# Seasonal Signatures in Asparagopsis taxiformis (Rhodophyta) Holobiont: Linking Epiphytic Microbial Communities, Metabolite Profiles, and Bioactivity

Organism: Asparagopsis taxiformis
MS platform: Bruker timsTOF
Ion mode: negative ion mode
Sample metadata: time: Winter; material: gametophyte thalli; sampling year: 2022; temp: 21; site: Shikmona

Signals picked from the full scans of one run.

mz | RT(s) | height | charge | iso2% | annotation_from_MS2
337.7402 | 40 | 5.5e3 | - | - |
438.6496 | 42 | 3.4e4 | 1 | 38 |
202.8359 | 42 | 2.8e4 | - | - |
170.9437 | 44 | 2.0e4 | - | - |
372.8228 | 44 | 7.9e3 | - | - |
168.9466 | 45 | 2.8e4 | - | - |
228.8509 | 45 | 5.7e3 | - | - |
230.8488 | 47 | 1.1e4 | - | - |
232.8468 | 48 | 5.7e3 | - | - |
214.8939 | 49 | 9.3e4 | 1 | 23 |
212.8962 | 49 | 6.8e4 | 1 | - |
261.8450 | 54 | 1.2e4 | - | - |
258.8437 | 55 | 4.8e5 | 1 | - |
256.8458 | 55 | 2.4e5 | 1 | - |
174.9927 | 57 | 3.9e3 | - | - |
217.0034 | 58 | 2.4e4 | - | - |
146.9491 | 81 | 4.0e3 | - | - |
160.9150 | 90 | 5.3e3 | - | - |
158.9178 | 93 | 5.6e3 | - | - |
204.8650 | 130 | 1.0e4 | - | - |
202.8674 | 136 | 6.8e3 | - | - |
206.8623 | 143 | 5.3e3 | - | - |
246.8171 | 215 | 1.3e4 | - | - |
248.8149 | 216 | 2.8e4 | - | - |
250.8126 | 218 | 2.1e4 | - | - |
252.8100 | 224 | 4.5e3 | - | - |
274.8211 | 236 | 4.3e3 | - | - |
372.8231 | 241 | 7.7e3 | - | - |
238.8257 | 251 | 4.7e3 | - | - |
222.9152 | 254 | 4.0e3 | - | - |
294.7625 | 263 | 1.2e4 | - | - |
292.7645 | 263 | 1.1e4 | - | - |
290.7666 | 267 | 4.4e3 | - | - |
296.7605 | 268 | 3.7e3 | - | - |
284.7732 | 272 | 9.7e3 | - | - |
282.7758 | 274 | 1.1e4 | - | - |
280.7779 | 274 | 4.6e3 | - | - |
286.7706 | 275 | 5.0e3 | - | - |
180.8271 | 281 | 1.1e4 | - | - |
242.1764 | 289 | 4.8e3 | - | - |
209.1551 | 291 | 3.7e3 | - | - |
328.7235 | 294 | 3.9e4 | - | - |
326.7256 | 294 | 3.2e4 | 1 | - |
330.7211 | 294 | 1.8e4 | - | - |
332.7188 | 295 | 3.5e3 | - | - |
182.8251 | 296 | 1.9e4 | - | - |
324.7278 | 296 | 9.4e3 | - | - |
181.1347 | 304 | 3.5e5 | 1 | 1 |
154.1239 | 304 | 5.6e3 | - | - |
126.9223 | 309 | 3.7e3 | - | - |
138.9402 | 310 | 1.1e4 | - | - |
140.9381 | 310 | 9.6e3 | - | - |
124.9245 | 310 | 3.8e3 | - | - |
335.0520 | 312 | 3.7e3 | - | - |
184.8230 | 313 | 1.0e4 | - | - |
178.8444 | 313 | 5.5e3 | - | - |
180.8422 | 313 | 4.5e3 | - | - |
226.8340 | 314 | 4.3e3 | - | - |
228.8135 | 317 | 7.2e3 | - | - |
228.8331 | 317 | 7.0e3 | - | - |
370.6750 | 319 | 1.3e5 | - | - |
239.0780 | 319 | 2.0e4 | 1 | 11 |
372.6729 | 320 | 1.8e5 | 1 | 69 |
160.8431 | 320 | 1.5e5 | - | - |
403.1149 | 320 | 4.2e3 | - | - |
158.8452 | 324 | 8.1e4 | - | - |
418.6777 | 324 | 3.7e3 | - | - |
162.8411 | 326 | 7.4e4 | - | - |
418.1999 | 326 | 4.7e4 | 1 | - |
371.6785 | 326 | 4.6e3 | - | - |
375.6742 | 326 | 4.5e3 | - | - |
440.1815 | 326 | 4.3e3 | - | - |
500.1241 | 326 | 4.2e3 | - | - |
498.1265 | 326 | 3.9e3 | - | - |
368.6771 | 327 | 3.3e4 | 1 | - |
376.6689 | 327 | 3.0e4 | 1 | - |
157.1234 | 327 | 9.9e3 | - | - |
293.1763 | 329 | 9.7e4 | 1 | - | C17H25O4-
236.1057 | 329 | 3.4e4 | 1 | - |
221.1547 | 329 | 2.0e4 | 1 | - |
315.1579 | 329 | 5.3e3 | - | - |
164.0718 | 331 | 4.7e4 | 1 | - | C9H10NO2-
492.5940 | 333 | 4.6e3 | - | - |
494.5922 | 333 | 4.4e3 | - | - |
277.1813 | 334 | 3.5e4 | 1 | - |
309.1714 | 334 | 9.6e3 | 1 | - |
286.7401 | 334 | 3.6e3 | - | - |
374.7113 | 339 | 3.7e3 | - | - |
230.8114 | 340 | 6.7e3 | - | - |
487.0626 | 345 | 6.5e3 | - | - |
540.5805 | 346 | 4.4e3 | - | - |
624.6488 | 350 | 7.6e3 | 1 | 102 |
276.9376 | 356 | 5.5e3 | - | - |
400.8685 | 356 | 4.1e3 | - | - |
167.1082 | 359 | 4.2e3 | - | - |
496.1103 | 360 | 5.3e3 | - | - |
498.1090 | 360 | 4.9e3 | - | - |
335.2233 | 360 | 4.2e3 | - | - |
195.1391 | 361 | 1.1e4 | - | - |
360.7544 | 363 | 9.2e3 | - | - |
